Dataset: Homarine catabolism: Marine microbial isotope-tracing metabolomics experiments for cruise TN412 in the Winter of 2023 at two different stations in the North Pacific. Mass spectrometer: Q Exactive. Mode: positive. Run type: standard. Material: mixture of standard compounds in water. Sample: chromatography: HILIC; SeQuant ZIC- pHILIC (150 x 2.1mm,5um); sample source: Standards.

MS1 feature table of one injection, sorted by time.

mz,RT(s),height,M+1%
210.025,802,3.5e4,-
343.296,802,2.6e4,-
232.007,803,7.4e4,-
291.031,803,5.0e4,-
289.997,803,4.5e4,-
190.993,803,3.5e4,-
228.035,803,3.1e4,-
335.021,803,2.5e4,-
307.009,804,2.9e4,-
60.058,805,4.8e4,-
96.089,806,1.6e5,-
83.038,806,3.2e4,-
141.005,807,3.2e4,-
137.984,808,5.3e4,-
118.035,809,5.8e4,-
259.008,809,3.3e4,-
437.997,809,2.8e4,-
112.051,810,3.0e4,-
120.972,811,7.5e4,-
112.175,811,3.3e4,-
96.958,811,6.1e4,-
60.058,812,5.5e4,-
223.987,812,5.4e4,-
124.004,812,4.7e4,-
214.971,812,2.7e4,-
61.040,815,2.3e5,-
237.987,815,1.5e5,-
95.050,815,7.4e4,-
238.988,815,6.7e4,-
179.997,815,4.6e4,-
221.023,816,5.4e4,-
310.150,817,2.0e5,20
206.102,817,1.9e5,-
87.045,817,1.8e5,-
189.076,817,1.2e5,-
293.123,817,9.0e4,-
113.110,817,8.5e4,-
315.105,817,5.7e4,-
338.181,817,5.6e4,-
219.989,817,4.6e4,-
112.050,817,3.1e4,-
267.976,817,3.1e4,-
114.119,818,6.3e4,-
122.547,818,3.0e4,-
94.546,819,1.0e5,-
73.065,820,2.6e4,-
113.109,821,7.8e4,-
154.948,821,4.8e4,-
114.559,821,3.0e4,-
101.108,822,3.2e4,-
101.035,823,2.7e4,-
112.051,824,3.4e4,-
303.959,824,3.0e4,-
162.929,824,2.7e4,-
60.058,825,5.4e4,-
135.047,826,7.2e4,-
275.091,826,4.1e4,-
353.163,826,3.8e4,-
165.071,827,1.4e5,-
113.109,827,7.3e4,-
187.060,827,2.6e4,-
329.084,828,1.4e5,14
370.098,828,4.6e4,-
60.058,829,5.8e4,-
352.160,830,2.2e5,-
109.029,830,1.4e5,-
95.050,830,7.6e4,-
243.026,830,7.6e4,-
365.155,830,6.1e4,-
368.155,831,5.3e4,-
283.019,831,4.9e4,-
261.037,831,3.8e4,-
220.007,832,3.6e4,-
278.064,832,3.4e4,-
290.123,832,3.3e4,-
94.546,833,9.1e4,-
279.031,833,3.0e4,-
353.936,833,2.9e4,-
135.047,834,6.2e4,-
198.025,834,5.9e4,-
60.058,834,5.5e4,-
193.046,834,4.0e4,-
120.066,834,3.6e4,-
239.051,834,3.2e4,-
301.013,835,4.1e4,-
112.051,837,3.7e4,-
118.035,838,6.0e4,-
95.049,839,7.1e4,-
328.978,840,2.5e4,-
112.051,842,3.6e4,-
271.008,844,2.7e4,-
222.112,845,2.6e4,-
354.126,847,6.3e4,28
285.030,847,2.8e4,-
113.109,848,8.5e4,-
253.965,850,6.3e4,-
143.067,851,3.2e4,-
60.058,852,4.5e4,-
122.547,852,2.7e4,-
95.050,853,7.2e4,-
94.546,854,8.3e4,-
63.064,856,6.1e4,-
215.088,857,2.6e4,-
113.109,858,8.4e4,-
123.007,859,3.7e4,-
122.073,862,2.2e5,8
112.062,862,6.0e4,-
142.002,862,2.8e4,-
137.984,863,5.1e4,-
261.946,863,2.6e4,-
425.044,864,1.4e5,14
94.546,864,1.0e5,-
95.050,864,9.2e4,-
236.953,864,4.2e4,-
186.944,864,3.8e4,-
163.033,864,3.5e4,-
114.066,864,2.5e4,-
162.929,864,2.5e4,-
238.951,864,2.5e4,-
100.040,865,4.3e4,-
220.920,865,4.0e4,-
128.954,865,3.9e4,-
128.082,865,3.4e4,-
62.982,865,3.2e4,-
102.067,865,3.2e4,-
129.066,865,2.8e4,-
113.109,866,7.7e4,-
488.040,866,5.9e4,-
222.952,867,2.5e4,-
239.985,869,7.4e4,-
60.058,871,5.4e4,-
141.005,875,2.8e4,-
113.109,877,6.8e4,-
216.095,877,2.9e4,-
271.008,877,2.5e4,-
112.051,878,3.5e4,-
239.964,879,3.3e4,-
94.546,879,9.3e4,-
113.110,879,7.6e4,-
188.923,880,2.6e4,-
195.974,881,8.1e4,-
91.030,881,4.2e4,-
159.016,881,3.0e4,-
242.020,881,2.8e4,-
212.938,882,3.8e4,-
233.980,883,4.3e4,-
127.074,885,5.0e4,-
94.546,886,9.2e4,-
91.543,888,3.5e4,-
114.559,889,3.1e4,-
496.918,889,2.8e4,-
396.970,889,2.7e4,-
135.102,890,2.8e4,-
112.062,892,8.5e4,-
414.980,892,3.3e4,-
96.056,892,3.1e4,-
247.960,892,2.9e4,-
91.055,893,9.8e4,-
97.051,893,2.6e4,-
270.012,893,2.6e4,-
112.051,895,3.9e4,-
112.175,895,2.6e4,-
163.075,896,2.9e4,-
113.109,897,7.3e4,-
232.984,897,3.9e4,-
60.064,899,1.8e5,-
60.058,902,4.9e4,-
100.051,903,3.1e4,-
109.076,903,2.6e4,-
83.018,904,3.2e4,-
95.050,905,9.9e4,-
143.055,905,2.6e4,-
96.081,906,4.9e4,-
94.546,907,9.9e4,-
136.062,907,4.3e4,-
341.994,907,2.9e4,-
282.970,907,6.5e4,-
322.946,907,2.8e4,-
221.008,908,1.1e5,14
118.035,908,7.8e4,-
348.967,908,7.0e4,-
276.965,908,6.5e4,-
260.988,908,4.0e4,-
257.920,908,3.8e4,-
236.985,908,3.1e4,-
420.901,908,2.7e4,-
112.087,909,7.3e4,-
242.977,909,7.3e4,-
246.021,909,6.0e4,-
136.087,909,3.7e4,-
116.082,909,2.6e4,-
240.957,909,2.6e4,-
224.979,910,1.7e5,-
73.077,910,1.2e5,-
94.546,910,9.6e4,-
218.975,910,9.1e4,-
284.004,910,7.7e4,-
260.001,910,7.4e4,-
140.082,910,6.7e4,-
299.981,910,4.7e4,-
223.945,910,4.6e4,-
137.082,910,4.5e4,-
245.025,910,4.0e4,-
226.976,910,3.1e4,-
102.067,910,3.1e4,-
304.977,910,2.7e4,-
159.030,911,3.2e4,-
257.267,911,2.9e4,-
384.934,912,3.3e4,-
258.955,913,6.4e4,-
286.001,913,2.5e4,-
241.943,914,4.6e4,-
75.100,914,4.0e4,-
219.047,917,2.5e4,-
126.091,918,2.5e4,-
95.024,919,5.6e4,-
99.532,919,3.7e4,-
259.147,919,2.7e4,-
112.051,919,4.7e4,-
112.175,919,2.7e4,-
226.180,920,3.4e4,-
165.113,921,2.7e4,-
135.076,921,2.6e4,-
168.990,922,6.5e4,-
273.012,922,5.8e4,-
239.964,922,3.0e4,-
222.112,922,2.9e4,-
180.044,923,1.4e5,-
130.086,923,3.4e4,-
249.996,924,3.1e4,-
67.055,924,2.9e4,-
60.058,925,5.1e4,-
150.979,925,2.9e4,-
104.384,925,2.8e4,-
236.074,925,2.7e4,-
105.104,926,1.4e5,-
105.114,926,8.6e4,-
103.832,926,3.2e4,-
392.287,926,2.7e4,-
60.045,927,2.1e5,-
69.045,927,3.8e4,-
112.051,927,2.6e4,-
106.114,928,5.1e4,-
98.060,928,2.7e4,-
125.082,929,5.7e4,-
274.997,929,3.5e4,-
217.007,930,4.4e4,-
60.082,931,1.0e5,-
102.034,931,8.8e4,-
113.109,931,7.8e4,-
136.022,931,7.5e4,-
253.015,931,6.3e4,-
195.025,931,1.0e5,-
268.993,931,4.0e4,-
95.050,933,9.1e4,-
106.112,933,7.6e4,-
104.384,933,3.6e4,-
128.082,933,2.8e4,-
94.546,934,1.1e5,-
94.547,934,7.6e4,-
141.005,935,3.8e4,-
215.088,935,3.4e4,-
199.181,935,2.9e4,-
184.057,935,2.6e4,-
113.109,936,7.0e4,-
60.058,936,4.8e4,-
125.020,936,4.0e4,-
105.045,936,2.8e4,-
106.087,937,4.9e4,-
122.547,937,2.7e4,-
235.056,939,5.7e4,-
128.954,939,2.9e4,-
260.002,940,5.3e4,-
165.113,940,2.6e4,-
99.056,941,1.1e5,-
141.005,941,2.8e4,-
95.044,942,1.4e5,-
113.110,942,7.4e4,-
234.185,942,2.9e4,-
126.035,942,2.7e4,-
95.050,942,9.5e4,-
83.536,942,3.4e4,-
82.538,945,1.8e5,-
95.050,945,1.0e5,-
104.908,945,3.2e4,-
174.112,946,3.5e4,-
60.058,948,5.2e4,-
501.913,948,2.8e4,-
114.559,949,3.1e4,-
256.030,952,4.1e4,-
141.005,952,3.3e4,-
77.039,952,3.1e4,-
240.142,952,2.9e4,-
297.057,952,2.8e4,-
94.546,953,9.7e4,-
279.046,953,4.7e4,-
111.039,955,7.9e4,-
113.109,959,6.0e4,-
95.050,960,9.7e4,-
60.058,962,5.2e4,-
94.546,963,1.0e5,-
216.095,963,3.6e4,-
95.050,966,9.2e4,-
118.035,966,8.7e4,-
113.110,968,6.9e4,-
400.244,969,3.3e4,-
336.326,969,2.6e4,-
198.008,969,4.9e4,-
112.051,972,3.3e4,-
60.058,973,4.9e4,-
91.030,973,3.2e4,-
236.074,973,2.6e4,-
89.035,977,2.6e4,-
130.159,978,3.0e4,-
95.050,980,1.0e5,-
94.546,980,9.8e4,-
60.058,980,5.0e4,-
183.028,982,2.3e5,-
113.109,982,6.2e4,-
82.538,983,1.8e5,-
150.027,984,2.7e4,-
303.959,984,2.7e4,-
102.092,987,1.3e5,-
184.057,989,2.6e4,-
113.109,990,6.7e4,-
239.985,990,6.5e4,-
95.050,992,1.2e5,-
94.546,992,9.8e4,-
112.062,993,1.6e5,-
72.081,993,1.3e5,-
96.045,993,5.9e4,-
159.022,993,4.3e4,-
85.051,993,3.5e4,-
108.081,993,3.0e4,-
96.056,994,5.1e4,-
97.040,994,5.1e4,-
184.029,994,3.6e4,-
324.077,995,3.4e4,-
113.109,995,6.5e4,-
112.051,996,4.1e4,-
113.046,996,3.1e4,-
135.067,996,2.6e4,-
120.056,997,4.4e4,-
112.087,998,5.6e4,-
69.045,998,4.3e4,-
73.040,998,3.5e4,-
140.107,998,2.6e4,-
112.051,999,3.2e4,-
85.040,999,2.7e4,-
80.050,1000,6.7e4,-
207.098,1000,4.5e4,-
95.061,1001,8.3e4,-
113.109,1001,6.1e4,-
87.092,1001,2.6e4,-
111.056,1003,8.2e4,-
196.093,1003,5.4e4,-
128.071,1004,9.6e4,-
60.058,1004,5.6e4,-
498.950,1004,3.1e4,-
115.087,1005,9.3e4,-
140.082,1005,7.9e4,-
70.066,1006,1.2e5,-
226.103,1006,6.7e4,-
112.051,1006,3.7e4,-
74.061,1007,2.1e5,-
145.097,1007,5.9e4,-
146.081,1007,3.0e4,-
319.114,1007,2.5e4,-
94.546,1008,9.8e4,-
97.076,1008,9.5e4,-
113.109,1008,5.7e4,-
85.077,1009,2.1e5,-
103.087,1009,1.0e5,-
119.082,1009,7.2e4,-
177.055,1009,4.9e4,-
60.058,1011,5.1e4,-
111.092,1014,4.0e4,-
179.093,1014,2.7e4,-
101.071,1015,9.9e4,-
94.546,1015,9.8e4,-
134.071,1015,2.5e4,-
195.974,1016,7.4e4,-
140.082,1016,7.0e4,-
90.526,1016,4.2e4,-
125.082,1017,7.9e4,-
113.109,1017,7.0e4,-
199.006,1017,6.0e4,-
102.067,1017,3.5e4,-
91.030,1017,3.4e4,-
109.076,1018,3.4e4,-
221.023,1019,5.4e4,-
99.056,1020,1.3e5,-
125.071,1020,8.9e4,-
111.039,1020,8.0e4,-
193.134,1020,2.8e4,-
60.058,1020,6.3e4,-
166.098,1022,3.6e4,-
215.088,1022,3.0e4,-
253.965,1023,5.5e4,-
60.058,1024,5.7e4,-
